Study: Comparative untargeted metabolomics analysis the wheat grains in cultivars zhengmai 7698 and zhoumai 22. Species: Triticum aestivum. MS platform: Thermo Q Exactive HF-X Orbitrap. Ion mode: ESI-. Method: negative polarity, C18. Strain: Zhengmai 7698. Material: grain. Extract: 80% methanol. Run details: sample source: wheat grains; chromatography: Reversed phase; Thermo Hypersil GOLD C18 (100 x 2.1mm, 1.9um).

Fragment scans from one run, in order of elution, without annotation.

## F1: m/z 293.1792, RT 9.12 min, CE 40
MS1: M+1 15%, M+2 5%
96.9589;69  293.1794;100

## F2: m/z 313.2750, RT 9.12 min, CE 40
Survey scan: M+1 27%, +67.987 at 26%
74.9900;1  91.0211;5  94.0505;1  174.9576;2  176.9615;1
221.0806;1  244.9858;1  252.9911;2  267.2718;2  273.0006;2
295.2683;1  300.9675;2  301.0119;3  313.2748;100

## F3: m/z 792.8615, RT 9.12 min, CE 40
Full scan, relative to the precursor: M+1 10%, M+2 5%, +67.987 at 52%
149.8122;15  159.1402;14  213.2394;14  300.3407;18  300.9861;100
357.1154;14  418.2533;14  710.3668;27

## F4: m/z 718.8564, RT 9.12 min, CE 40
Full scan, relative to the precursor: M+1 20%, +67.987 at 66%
131.8714;10  215.1001;100  215.1251;21  282.2562;10  300.9906;37
407.4065;11  430.3969;10  436.7696;11

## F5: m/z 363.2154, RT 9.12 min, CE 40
102.9884;7  114.9878;18  130.9826;53  141.1295;9  158.9777;100
226.9662;42  249.2250;7  295.1881;11  295.2278;98  300.9633;8
301.0049;19  302.9915;6  345.2491;8  363.2168;11

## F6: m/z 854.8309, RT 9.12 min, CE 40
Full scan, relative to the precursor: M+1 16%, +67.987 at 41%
63.0311;11  157.8828;13  166.9052;15  300.9813;100  336.0805;17
345.8105;12  710.0052;44  819.1042;15

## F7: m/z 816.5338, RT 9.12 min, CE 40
142.8258;29  279.2348;46  300.9529;38  301.0070;100  345.8325;28
365.7627;34  710.1545;30

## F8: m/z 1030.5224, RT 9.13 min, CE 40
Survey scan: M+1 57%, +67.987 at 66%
74.0939;13  112.9854;41  236.9833;16  300.9857;100  711.1788;29
782.3775;14

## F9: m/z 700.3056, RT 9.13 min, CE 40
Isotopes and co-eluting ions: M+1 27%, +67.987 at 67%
68.0459;14  112.9854;56  191.9626;17  192.1375;14  300.9814;100
594.3930;16  683.4005;17

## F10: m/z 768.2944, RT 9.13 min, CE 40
78.9577;18  168.0435;4  279.2009;4  279.2328;100  280.2363;41
281.2484;50  300.9684;7  301.0121;7  710.8329;5

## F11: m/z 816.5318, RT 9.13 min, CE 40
59.0473;12  73.0403;12  77.9550;13  81.8772;13  165.9739;12
279.2355;24  300.9970;100  475.5108;15  629.9012;15  710.8871;38

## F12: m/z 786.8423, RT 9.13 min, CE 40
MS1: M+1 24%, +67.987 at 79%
163.2082;14  300.9668;69  301.0112;100  470.7447;17  604.6871;16
714.6785;36  714.8215;32  752.9639;15

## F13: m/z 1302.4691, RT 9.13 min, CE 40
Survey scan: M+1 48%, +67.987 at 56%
300.9540;46  301.0113;100  309.0618;25  400.9804;26  645.2285;28
714.7763;30  897.4427;27

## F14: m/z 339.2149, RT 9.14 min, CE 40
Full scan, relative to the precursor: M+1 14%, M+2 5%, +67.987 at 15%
59.0126;66  108.9896;6  183.0117;6  214.0893;9  214.1160;10
271.2279;100  339.2150;60

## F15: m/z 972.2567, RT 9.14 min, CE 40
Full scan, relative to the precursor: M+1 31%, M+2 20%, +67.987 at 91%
112.9855;30  192.1350;19  300.9787;100  710.1097;44  721.7142;21

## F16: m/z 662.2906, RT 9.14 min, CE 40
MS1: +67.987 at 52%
84.0740;56  159.0267;48  166.1582;47  213.0795;45  280.3505;51
300.9402;59  300.9668;48  301.0080;100  317.0149;59  435.2803;58
435.7248;52  512.2974;52

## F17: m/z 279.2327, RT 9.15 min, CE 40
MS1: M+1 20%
259.0039;1  279.2329;100

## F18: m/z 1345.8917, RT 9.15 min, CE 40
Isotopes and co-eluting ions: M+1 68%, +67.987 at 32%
92.9177;9  215.0612;100  250.0870;9  279.2324;51  300.9906;35
347.1111;9  502.5779;9  504.3096;32  716.7946;9  766.5383;35
1038.7207;10

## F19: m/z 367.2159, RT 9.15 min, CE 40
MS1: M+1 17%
79.9562;3  94.9235;2  96.9589;44  122.9750;4  213.7923;18
213.8183;9  299.2603;2  300.9868;8  326.9871;3  346.9959;2
367.2162;100

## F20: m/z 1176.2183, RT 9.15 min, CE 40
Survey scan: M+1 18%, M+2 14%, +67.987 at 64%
112.9854;32  300.9794;100  301.0367;31  316.9541;24  520.9046;20
526.7396;25  534.9933;20  1056.9457;21

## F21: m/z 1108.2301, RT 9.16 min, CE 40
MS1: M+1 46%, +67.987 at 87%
112.9855;74  217.0618;50  248.9610;62  267.7573;48  301.0104;100
372.0349;48  382.1642;56  903.4283;44

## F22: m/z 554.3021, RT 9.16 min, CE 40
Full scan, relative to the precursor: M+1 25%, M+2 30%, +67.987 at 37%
56.0340;5  78.9585;11  224.0712;8  244.1882;5  279.2328;85
300.9735;17  301.0148;10  404.1773;4  504.3098;100

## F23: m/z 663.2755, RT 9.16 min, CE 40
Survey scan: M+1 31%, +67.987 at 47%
152.9969;11  195.8931;8  205.9590;10  213.7687;100  213.7949;63
300.9754;30  301.0175;19  410.3865;9  595.2990;34

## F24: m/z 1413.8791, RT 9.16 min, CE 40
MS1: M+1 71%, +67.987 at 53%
99.0602;18  112.9841;44  117.0628;19  279.2350;19  300.9733;100
301.0161;41  462.0073;18  709.7239;28  709.8466;41  980.9261;21

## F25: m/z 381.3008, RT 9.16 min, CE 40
174.9570;20  176.9618;16  214.8005;12  214.8342;17  214.8748;64
214.9043;16  313.2747;97  332.3807;14  337.3120;68  381.3033;100

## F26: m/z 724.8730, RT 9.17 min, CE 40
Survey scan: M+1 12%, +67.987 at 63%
78.9584;21  112.9852;25  150.8818;21  297.8075;19  300.9680;67
301.0110;100  559.6193;22  710.2971;48

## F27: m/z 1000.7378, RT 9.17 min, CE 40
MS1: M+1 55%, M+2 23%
78.9584;14  113.1254;10  215.0251;47  215.0511;87  279.2326;100
300.9684;14  301.0017;20  1000.7408;75

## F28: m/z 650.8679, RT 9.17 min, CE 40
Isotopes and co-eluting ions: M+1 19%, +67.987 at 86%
55.0411;24  91.0782;30  159.1508;29  161.1392;29  267.0735;26
300.9727;100  301.0157;59  571.6849;30

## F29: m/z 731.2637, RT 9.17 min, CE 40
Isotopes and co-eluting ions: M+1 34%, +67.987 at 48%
160.2049;13  300.8336;16  300.9859;100  710.6274;26

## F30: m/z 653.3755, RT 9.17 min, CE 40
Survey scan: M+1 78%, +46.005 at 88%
126.0503;64  300.9766;100  301.0164;58  316.9629;53  627.4139;52

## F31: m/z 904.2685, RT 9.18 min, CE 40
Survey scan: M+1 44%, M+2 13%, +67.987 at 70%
65.0062;15  112.9856;44  159.0490;20  301.0041;100  329.0857;19
544.2757;20  650.1050;18  682.6426;19  709.8846;28

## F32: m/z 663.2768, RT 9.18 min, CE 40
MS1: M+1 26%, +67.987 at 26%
57.0869;13  78.9591;22  99.9191;15  152.9962;29  163.1694;15
241.0156;22  268.9941;14  279.2368;23  300.7207;13  300.9629;34
301.0058;100  503.5520;14  513.4781;15  595.2888;73

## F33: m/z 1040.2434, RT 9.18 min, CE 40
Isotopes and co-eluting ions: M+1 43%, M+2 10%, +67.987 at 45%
80.9911;9  101.0183;9  112.9853;15  118.0743;7  191.9228;9
301.0000;100  576.8021;9  714.0903;30

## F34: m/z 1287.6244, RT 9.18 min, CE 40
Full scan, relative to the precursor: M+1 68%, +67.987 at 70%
93.1180;7  112.9846;100  196.9100;8  248.9610;22  300.9883;86
333.8642;8  394.0508;8  401.1698;8  461.2912;8  673.3517;9
711.0155;16  903.5546;10  1139.1229;10

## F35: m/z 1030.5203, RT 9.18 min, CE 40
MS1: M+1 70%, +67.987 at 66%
79.9305;17  107.9103;16  112.9857;33  270.0088;19  300.9619;34
301.0033;100  434.6689;18  444.6765;19  503.6593;18  710.4760;32
922.5974;19

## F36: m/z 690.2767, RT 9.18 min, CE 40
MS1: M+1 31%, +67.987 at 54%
77.0332;7  174.8029;6  300.9818;100  330.6817;8  398.7289;8
420.0145;9  584.2876;9  587.3011;7  625.2061;7

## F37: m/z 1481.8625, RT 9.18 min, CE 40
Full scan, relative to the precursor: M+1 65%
112.9841;38  214.9684;100  214.9950;38  234.1323;12  268.7328;11
300.9734;26  301.0129;24  332.8309;11  397.7694;12  533.6369;12

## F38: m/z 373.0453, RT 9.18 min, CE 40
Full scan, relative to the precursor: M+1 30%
74.9900;5  85.0900;4  91.0215;6  145.8867;4  146.9623;6
174.9569;7  208.9755;29  225.0071;40  264.9933;6  266.9647;6
301.0071;20  312.9945;6  352.9945;4  357.0139;100  358.9968;9
373.0509;38

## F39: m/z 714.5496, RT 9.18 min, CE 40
78.9578;11  140.0122;5  255.2328;74  279.2013;5  279.2328;100
300.9942;5

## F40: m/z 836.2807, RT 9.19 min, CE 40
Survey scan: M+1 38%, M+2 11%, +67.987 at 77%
112.9857;76  300.9655;32  301.0070;100  710.1412;60

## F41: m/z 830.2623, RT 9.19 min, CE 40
60.0605;11  78.9584;16  80.0233;11  279.2337;74  280.2072;16
280.2405;53  281.2477;59  282.2552;34  300.9809;100  319.8883;13
710.7734;35

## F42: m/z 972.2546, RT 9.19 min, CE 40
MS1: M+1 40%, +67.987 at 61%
112.9856;34  232.0786;19  300.9629;42  301.0085;100  311.0494;17
346.4182;20  370.7578;18  710.7443;41

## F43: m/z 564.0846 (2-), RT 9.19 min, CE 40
78.9578;10  224.0686;8  279.2329;92  300.9886;9  504.3098;100

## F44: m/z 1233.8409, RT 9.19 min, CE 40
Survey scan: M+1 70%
159.0095;7  213.7538;21  213.7755;60  213.7959;56  213.8197;27
213.8460;12  213.8728;10  213.9002;10  255.2332;45  279.2331;100
300.8644;10  300.9617;22  301.0108;50  713.0734;9  713.2714;15
714.5085;94  794.7659;9  826.1554;8  856.8953;9

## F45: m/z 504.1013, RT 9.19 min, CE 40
78.9579;16  224.0691;8  279.2331;100

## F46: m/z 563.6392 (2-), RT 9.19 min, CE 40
78.9582;9  79.1926;4  137.1535;5  142.7797;4  153.1816;5
160.4537;4  164.8019;5  180.5457;5  183.6780;4  195.7137;4
212.9525;5  217.9726;9  217.9987;27  224.0715;6  261.7242;5
279.2327;55  300.9934;8  494.8317;5  504.3102;100

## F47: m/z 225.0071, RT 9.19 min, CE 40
74.9896;12  78.9587;6  89.0242;5  150.9888;6  204.9923;9
208.9556;4  208.9758;90  225.0096;100

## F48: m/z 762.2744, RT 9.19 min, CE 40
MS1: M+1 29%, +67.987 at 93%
73.9609;21  84.0425;20  92.0824;21  125.0909;23  171.8248;23
181.9298;23  300.9872;100  301.0473;24  646.6268;25  699.9134;23
709.9023;32

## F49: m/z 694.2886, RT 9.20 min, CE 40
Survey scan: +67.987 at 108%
142.8388;13  174.9573;12  300.9592;15  300.9992;100  376.8585;11
411.0486;12

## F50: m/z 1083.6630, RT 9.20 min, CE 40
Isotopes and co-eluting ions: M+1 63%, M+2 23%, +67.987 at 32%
171.9704;12  255.7792;11  279.2325;91  300.9620;22  301.0044;97
309.9095;11  313.3697;10  504.3106;100  537.3307;13  564.3331;20
713.0108;21  713.1473;32

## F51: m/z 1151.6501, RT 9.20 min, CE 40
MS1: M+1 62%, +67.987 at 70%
112.9845;100  279.2372;13  300.9756;71  301.0169;22  504.3145;16
598.5151;10  713.9262;30

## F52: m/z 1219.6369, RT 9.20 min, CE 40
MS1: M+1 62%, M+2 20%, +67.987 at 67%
112.9844;100  180.9718;16  190.7781;7  205.9328;6  300.9876;87
715.8151;24  1007.4556;8

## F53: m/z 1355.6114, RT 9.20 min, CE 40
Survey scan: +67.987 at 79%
112.9846;76  175.0679;14  180.9716;22  248.9602;36  300.9583;42
301.0082;100  457.9059;12  715.6218;19  715.8386;20

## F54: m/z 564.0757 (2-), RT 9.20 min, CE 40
78.9578;7  224.0694;5  279.2328;69  300.9837;8  504.3095;100

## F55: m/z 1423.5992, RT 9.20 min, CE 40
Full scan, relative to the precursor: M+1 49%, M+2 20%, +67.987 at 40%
103.0432;11  112.9846;71  248.9603;44  300.9632;32  301.0066;100
541.3214;13  711.9243;28

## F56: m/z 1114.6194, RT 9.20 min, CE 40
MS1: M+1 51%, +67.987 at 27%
152.9969;10  190.9156;12  211.0052;10  223.9829;8  301.0002;100
424.2489;10  456.3420;11  477.2186;10  545.9125;10  595.2998;29
713.2945;28  774.5991;11  785.5603;10  851.1524;11  1037.0077;12
1037.2466;10

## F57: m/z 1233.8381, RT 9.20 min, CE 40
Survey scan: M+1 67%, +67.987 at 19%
110.1188;9  255.2328;43  279.2334;93  300.9303;10  300.9903;58
301.0505;10  301.3592;10  401.9431;10  713.2906;14  714.5098;100

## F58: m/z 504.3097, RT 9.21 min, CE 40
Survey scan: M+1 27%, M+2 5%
78.9579;15  224.0689;8  279.2330;100  504.3100;64

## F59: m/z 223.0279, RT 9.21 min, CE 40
74.9896;9  93.0004;2  149.0087;8  206.9966;4  223.0281;100

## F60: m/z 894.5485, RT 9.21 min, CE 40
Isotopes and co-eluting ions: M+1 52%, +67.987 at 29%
74.9733;12  87.8773;12  112.9844;52  148.9389;12  215.8522;22
215.8779;100  268.2733;11  300.9969;32  396.4467;15  486.2538;12

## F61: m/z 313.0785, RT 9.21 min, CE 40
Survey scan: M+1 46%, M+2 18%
74.9895;23  91.0208;100  93.0002;9  252.9910;5  264.9897;4
272.9997;6  300.9679;6  301.0108;8

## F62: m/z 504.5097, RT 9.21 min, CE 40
78.9579;16  224.0691;9  279.2330;100

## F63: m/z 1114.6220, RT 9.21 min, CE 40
127.0952;20  159.1667;19  241.0134;18  279.2337;22  300.9875;100
366.3142;18  595.2928;64  1039.6000;23
